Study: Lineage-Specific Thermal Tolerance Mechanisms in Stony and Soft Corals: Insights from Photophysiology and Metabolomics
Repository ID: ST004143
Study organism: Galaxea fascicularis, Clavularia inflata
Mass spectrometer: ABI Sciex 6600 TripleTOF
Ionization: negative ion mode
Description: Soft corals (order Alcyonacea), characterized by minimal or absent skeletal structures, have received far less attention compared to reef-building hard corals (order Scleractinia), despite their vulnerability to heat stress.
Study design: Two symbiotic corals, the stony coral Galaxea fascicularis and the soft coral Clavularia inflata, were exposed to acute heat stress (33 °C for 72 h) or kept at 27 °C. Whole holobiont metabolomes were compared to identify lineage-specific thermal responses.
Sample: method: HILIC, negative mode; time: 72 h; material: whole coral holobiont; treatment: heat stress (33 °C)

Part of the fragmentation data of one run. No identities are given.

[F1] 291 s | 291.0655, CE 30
272.9636, 100

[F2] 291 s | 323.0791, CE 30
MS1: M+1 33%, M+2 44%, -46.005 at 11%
126.0234, 100;
143.0065, 37

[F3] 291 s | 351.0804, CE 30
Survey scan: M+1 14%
59.0154, 36;
154.0202, 58;
291.0922, 100;
317.0766, 63;
317.0908, 63;
351.0771, 33

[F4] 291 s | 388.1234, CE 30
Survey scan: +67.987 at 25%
45.0002, 32;
71.0169, 100

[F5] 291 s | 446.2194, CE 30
168.0707, 34;
266.1502, 100;
402.2061, 23

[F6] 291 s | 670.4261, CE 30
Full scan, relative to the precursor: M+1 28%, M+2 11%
342.2375, 19;
626.3815, 6;
626.4027, 100;
652.2952, 4

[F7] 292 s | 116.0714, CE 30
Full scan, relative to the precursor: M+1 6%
44.9987, 31;
116.0742, 100

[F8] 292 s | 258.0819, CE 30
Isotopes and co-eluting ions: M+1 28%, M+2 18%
59.0142, 17;
116.0719, 100

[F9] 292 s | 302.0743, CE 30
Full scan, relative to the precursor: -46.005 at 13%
59.0133, 9;
61.9894, 100

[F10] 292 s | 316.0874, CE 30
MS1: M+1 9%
61.9889, 100

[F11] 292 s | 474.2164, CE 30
172.0842, 100

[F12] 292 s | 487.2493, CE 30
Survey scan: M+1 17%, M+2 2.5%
172.1035, 50;
457.2475, 59;
457.2595, 22;
457.2885, 22;
469.2217, 22;
487.2471, 100

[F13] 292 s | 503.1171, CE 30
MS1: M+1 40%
152.9975, 10;
342.0490, 6;
402.0805, 28;
485.1105, 17;
503.1197, 100

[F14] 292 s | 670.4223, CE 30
626.3972, 100

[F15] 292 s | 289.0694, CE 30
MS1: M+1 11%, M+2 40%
173.1055, 100

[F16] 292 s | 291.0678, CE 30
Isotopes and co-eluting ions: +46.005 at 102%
59.0131, 25;
230.9465, 100;
272.9611, 72

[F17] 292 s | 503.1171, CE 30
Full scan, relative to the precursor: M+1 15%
402.0755, 100;
440.1463, 26;
485.1198, 41

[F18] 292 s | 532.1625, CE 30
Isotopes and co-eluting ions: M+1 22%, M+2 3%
61.9895, 100

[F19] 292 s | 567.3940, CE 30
95.9766, 1;
567.3884, 100

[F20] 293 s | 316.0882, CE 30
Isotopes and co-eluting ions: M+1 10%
61.9897, 100;
223.2514, 1;
226.2767, 1

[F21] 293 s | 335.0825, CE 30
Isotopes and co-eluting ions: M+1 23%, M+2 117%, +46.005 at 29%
61.9884, 85;
85.0267, 100

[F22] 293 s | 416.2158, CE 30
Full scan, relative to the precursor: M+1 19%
130.0596, 75;
187.1117, 38;
214.1518, 51;
258.1533, 83;
276.1315, 11;
294.1382, 36;
338.1233, 13;
338.1375, 38;
355.1674, 39;
372.1837, 100;
372.1992, 100

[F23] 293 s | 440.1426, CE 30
258.0766, 5;
260.0783, 7;
278.0844, 8;
278.1013, 3;
320.1071, 8;
350.1173, 35;
380.1166, 42;
380.1353, 18;
396.1601, 28;
440.1444, 100

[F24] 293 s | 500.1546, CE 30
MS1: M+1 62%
138.0562, 17;
168.0663, 91;
202.0535, 100;
253.0895, 45

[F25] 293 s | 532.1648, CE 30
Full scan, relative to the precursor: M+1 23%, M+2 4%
61.9891, 100;
134.0461, 3

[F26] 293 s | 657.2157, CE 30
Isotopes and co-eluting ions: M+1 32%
61.9895, 1;
134.0436, 5;
134.0545, 7;
567.1906, 8;
597.1906, 18;
597.2122, 15;
657.2194, 100

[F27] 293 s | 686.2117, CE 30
172.0469, 35;
216.0328, 100

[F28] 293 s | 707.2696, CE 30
237.0940, 100;
707.2674, 22

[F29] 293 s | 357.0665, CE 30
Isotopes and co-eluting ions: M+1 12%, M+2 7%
59.0145, 22;
61.9889, 5;
87.0115, 3;
103.0078, 10;
177.0409, 17;
295.0578, 100;
321.0393, 17

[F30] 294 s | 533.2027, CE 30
61.9889, 100;
62.9883, 2;
134.0457, 2

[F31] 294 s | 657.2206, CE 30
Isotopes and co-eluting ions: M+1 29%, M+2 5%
119.0358, 1;
134.0483, 6;
143.0331, 1;
169.0328, 1;
187.0396, 4;
462.1644, 1;
469.1780, 4;
495.1566, 2;
495.1720, 3;
567.1672, 2;
597.1930, 20;
613.3029, 1;
655.1293, 1;
657.2186, 100

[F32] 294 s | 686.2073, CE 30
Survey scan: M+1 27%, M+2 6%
74.9934, 3;
96.0426, 2;
134.0469, 2;
172.0391, 5;
216.0335, 100;
469.1595, 7;
506.1031, 1

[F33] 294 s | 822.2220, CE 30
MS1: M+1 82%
746.1871, 1;
822.2211, 100

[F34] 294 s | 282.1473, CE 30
61.9894, 40;
114.0536, 80;
222.9150, 100;
222.9485, 50;
223.7475, 75;
224.1503, 75

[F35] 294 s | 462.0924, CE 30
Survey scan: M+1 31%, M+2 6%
61.9911, 18;
241.0049, 100

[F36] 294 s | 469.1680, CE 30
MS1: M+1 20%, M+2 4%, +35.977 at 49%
133.6343, 2;
134.0477, 100

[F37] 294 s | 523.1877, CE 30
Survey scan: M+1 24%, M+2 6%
128.0354, 4;
332.1300, 43;
505.1737, 53;
523.1849, 100

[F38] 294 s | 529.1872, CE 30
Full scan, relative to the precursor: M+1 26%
134.0474, 100;
334.1086, 1

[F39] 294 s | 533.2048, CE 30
45.9954, 2;
61.9891, 100;
62.9848, 2;
134.0453, 2;
135.0504, 2

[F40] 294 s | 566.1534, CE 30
95.9811, 100

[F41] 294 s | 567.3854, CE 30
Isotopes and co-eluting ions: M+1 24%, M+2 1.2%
115.0891, 5;
134.0453, 5;
242.1484, 8;
567.3842, 100

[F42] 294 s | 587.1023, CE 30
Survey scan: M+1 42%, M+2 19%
116.9283, 100;
134.0591, 15

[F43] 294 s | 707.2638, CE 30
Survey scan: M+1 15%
237.0947, 100

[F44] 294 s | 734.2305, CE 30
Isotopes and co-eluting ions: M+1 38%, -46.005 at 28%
134.0485, 17;
168.0690, 22;
202.0555, 100;
246.0473, 52;
264.0547, 94;
469.1676, 61

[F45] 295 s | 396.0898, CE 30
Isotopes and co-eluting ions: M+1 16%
59.0142, 2;
74.9924, 19;
96.0422, 7;
172.0440, 52;
216.0300, 100

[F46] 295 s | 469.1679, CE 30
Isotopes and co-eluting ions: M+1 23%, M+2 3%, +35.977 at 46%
134.0477, 100

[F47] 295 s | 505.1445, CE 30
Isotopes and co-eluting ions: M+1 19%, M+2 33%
134.0469, 100;
469.1602, 3;
469.1901, 2

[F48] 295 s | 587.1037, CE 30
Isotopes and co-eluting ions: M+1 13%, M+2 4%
116.9287, 100;
403.2167, 22

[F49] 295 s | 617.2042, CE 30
61.9872, 23;
129.0180, 100;
134.0494, 68;
147.0286, 59

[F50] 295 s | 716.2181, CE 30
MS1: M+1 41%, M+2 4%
134.0494, 36;
202.0513, 100;
469.1548, 45;
469.1896, 68;
672.3923, 68

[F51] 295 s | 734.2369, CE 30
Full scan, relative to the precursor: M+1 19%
134.0526, 11;
138.0541, 11;
168.0675, 52;
202.0538, 100;
246.0450, 24;
246.0554, 5;
264.0533, 20;
469.1716, 46

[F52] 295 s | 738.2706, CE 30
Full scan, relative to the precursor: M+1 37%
180.0804, 21;
188.0785, 3;
208.0748, 3;
268.0938, 100

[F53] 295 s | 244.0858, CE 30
61.9888, 100;
63.9928, 51

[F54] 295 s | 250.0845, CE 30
94.0299, 100;
188.0832, 35

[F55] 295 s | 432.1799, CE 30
128.0360, 100;
241.0636, 17;
241.1160, 63

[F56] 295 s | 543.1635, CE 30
72.9954, 100;
134.0509, 58

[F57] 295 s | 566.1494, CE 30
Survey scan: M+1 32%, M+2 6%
95.9776, 100

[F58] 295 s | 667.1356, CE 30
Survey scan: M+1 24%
667.1400, 100;
667.3509, 3;
667.3676, 5;
667.4089, 3

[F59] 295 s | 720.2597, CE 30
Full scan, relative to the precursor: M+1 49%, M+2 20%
206.0917, 11;
250.0802, 100

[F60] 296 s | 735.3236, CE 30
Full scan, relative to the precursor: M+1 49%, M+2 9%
202.0524, 4;
203.0561, 4;
264.0555, 3;
265.0563, 2;
265.1451, 100;
469.1669, 5;
735.3238, 1

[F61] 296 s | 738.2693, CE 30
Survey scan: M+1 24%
180.0779, 6;
188.0803, 2;
208.0710, 3;
250.0818, 6;
268.0924, 100

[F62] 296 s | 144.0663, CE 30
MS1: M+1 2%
42.0000, 86;
99.9291, 100

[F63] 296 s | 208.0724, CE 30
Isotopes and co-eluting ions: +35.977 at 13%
70.0322, 37;
81.0476, 100

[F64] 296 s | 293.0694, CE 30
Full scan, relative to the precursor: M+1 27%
61.9872, 53;
105.0185, 69;
221.1595, 100

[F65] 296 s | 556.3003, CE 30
494.2249, 100

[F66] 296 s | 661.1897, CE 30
191.0256, 100

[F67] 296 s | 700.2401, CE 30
134.0494, 53;
186.0771, 67;
230.0660, 30;
469.1615, 100

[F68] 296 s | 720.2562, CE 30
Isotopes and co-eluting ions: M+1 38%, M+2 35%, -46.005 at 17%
232.0739, 28;
250.0831, 100

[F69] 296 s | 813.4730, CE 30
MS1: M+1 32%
688.0748, 3;
769.4434, 26;
813.4742, 100

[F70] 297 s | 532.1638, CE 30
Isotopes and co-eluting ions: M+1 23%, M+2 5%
61.9889, 100;
134.0504, 2

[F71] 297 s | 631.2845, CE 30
631.2916, 100

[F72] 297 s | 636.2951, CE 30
592.2498, 30;
636.2896, 100

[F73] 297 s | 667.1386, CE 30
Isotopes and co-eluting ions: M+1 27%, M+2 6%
665.0343, 2;
667.1412, 100

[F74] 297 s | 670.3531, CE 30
667.1116, 57;
670.3597, 100
